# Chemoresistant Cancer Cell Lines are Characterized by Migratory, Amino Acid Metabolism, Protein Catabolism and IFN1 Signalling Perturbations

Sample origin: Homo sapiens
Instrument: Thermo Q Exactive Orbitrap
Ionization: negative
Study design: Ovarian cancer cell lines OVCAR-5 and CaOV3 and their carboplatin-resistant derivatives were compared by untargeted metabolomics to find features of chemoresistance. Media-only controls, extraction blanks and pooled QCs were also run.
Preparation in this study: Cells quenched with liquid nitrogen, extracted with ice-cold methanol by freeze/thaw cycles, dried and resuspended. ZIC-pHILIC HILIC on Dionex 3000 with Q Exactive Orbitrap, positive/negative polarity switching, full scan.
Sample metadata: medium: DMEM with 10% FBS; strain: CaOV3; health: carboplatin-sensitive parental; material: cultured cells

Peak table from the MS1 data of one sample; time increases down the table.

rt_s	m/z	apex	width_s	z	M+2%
651	366.1379	1.3e6	15	-	-
651	278.7968	7.4e5	15	-	-
652	302.0990	1.1e6	10	-	-
652	279.8508	1.1e6	7	-	-
652	191.0196	5.6e5	17	-	-
653	229.9285	3.8e6	68	-	-
653	150.0168	1.9e6	25	-	-
653	155.0096	1.1e6	12	-	-
653	212.0174	1.1e6	5	-	-
653	323.0416	9.9e5	9	-	-
653	127.3040	8.0e5	5	-	-
653	362.1199	8.0e5	9	-	-
654	103.0147	2.5e6	12	-	-
654	128.0757	1.0e6	5	-	-
654	230.1027	5.3e5	11	-	-
655	275.0881	3.8e6	10	-	-
655	183.1388	1.4e6	61	-	-
655	325.8295	8.4e5	7	-	-
655	128.0091	7.8e5	5	-	-
656	227.2013	1.6e6	77	-	-
656	274.8004	1.4e6	24	-	-
656	127.3069	5.6e5	6	-	-
657	232.7634	5.1e6	9	-	-
657	365.1346	4.8e6	15	-	-
657	187.0720	4.7e6	14	-	-
657	337.0096	2.2e6	10	-	-
657	89.0187	1.9e6	7	-	-
658	234.7610	3.7e6	9	-	-
658	89.0187	1.8e6	34	-	-
658	292.1396	6.0e5	6	-	-
658	230.7657	3.1e6	10	-	-
658	243.9439	3.0e6	10	-	-
658	236.7585	1.4e6	8	-	-
658	297.0702	5.5e5	7	-	-
659	114.9014	5.0e6	13	-	-
659	116.8991	3.3e6	14	-	-
659	185.8680	3.1e6	21	-	-
659	116.0351	2.8e6	11	-	-
659	187.8660	2.6e6	17	-	-
659	89.0342	1.6e6	7	-	-
659	339.0077	1.2e6	14	-	-
659	118.8968	1.1e6	12	-	-
659	293.0987	9.6e5	5	-	-
659	185.0565	8.4e5	13	-	-
659	274.1045	5.9e5	8	-	-
659	318.7237	5.7e5	8	-	-
660	294.1189	2.0e6	13	1	-
660	273.0724	6.8e5	11	-	-
660	284.2671	5.8e5	27	-	-
661	381.6989	4.1e6	42	-	-
661	405.6585	1.1e6	8	-	-
661	585.2029	9.0e5	10	1	-
661	295.7677	7.4e5	6	-	-
661	399.6656	6.9e5	13	-	-
661	291.0830	5.7e5	6	-	-
662	165.0765	4.6e6	11	1	-
662	401.6629	1.5e6	8	-	-
662	403.6608	1.4e6	12	-	-
662	241.9284	1.2e6	9	-	-
662	587.2010	1.1e6	10	-	-
662	96.9354	8.9e5	14	-	-
662	163.0609	7.2e5	14	-	-
662	243.9258	6.2e5	11	-	-
662	300.7585	6.0e5	8	-	-
662	320.1153	6.0e5	17	-	-
664	126.0194	3.8e6	12	-	-
665	514.3241	4.1e6	21	1	7
665	225.1604	3.7e6	47	-	-
665	119.0347	2.4e6	14	-	-
665	740.4936	1.7e6	15	1	-
665	91.0284	1.6e6	40	-	-
665	423.1617	1.3e6	17	-	-
665	476.6256	1.1e6	27	-	-
665	470.6314	7.7e5	14	-	-
665	583.3450	7.2e5	11	-	-
667	131.0095	3.5e6	13	-	-
667	277.0858	6.4e5	8	-	-
667	147.0295	6.0e5	18	-	-
667	228.9078	5.7e5	11	-	-
667	451.3280	2.6e6	19	1	-
667	513.3283	2.2e6	24	-	-
667	410.1408	1.3e6	8	-	-
667	137.0354	1.0e6	14	-	-
667	359.0158	9.3e5	7	-	-
667	215.0669	9.1e5	13	-	-
667	376.0222	8.0e5	12	-	-
667	229.9737	7.2e5	14	-	-
667	596.2664	6.8e5	14	-	-
667	378.0199	5.8e5	11	-	-
668	166.0539	4.1e6	110	-	-
668	371.2180	3.5e6	21	1	-
668	297.0942	1.6e6	8	-	-
668	203.0672	1.5e6	17	-	-
668	89.0197	1.3e6	14	-	-
668	341.1195	1.1e6	10	-	-
668	739.4965	1.0e6	25	-	-
668	148.0555	1.0e6	5	-	-
668	557.2546	9.6e5	10	1	-
668	283.8008	9.4e5	21	-	-
668	242.9622	7.2e5	9	-	-
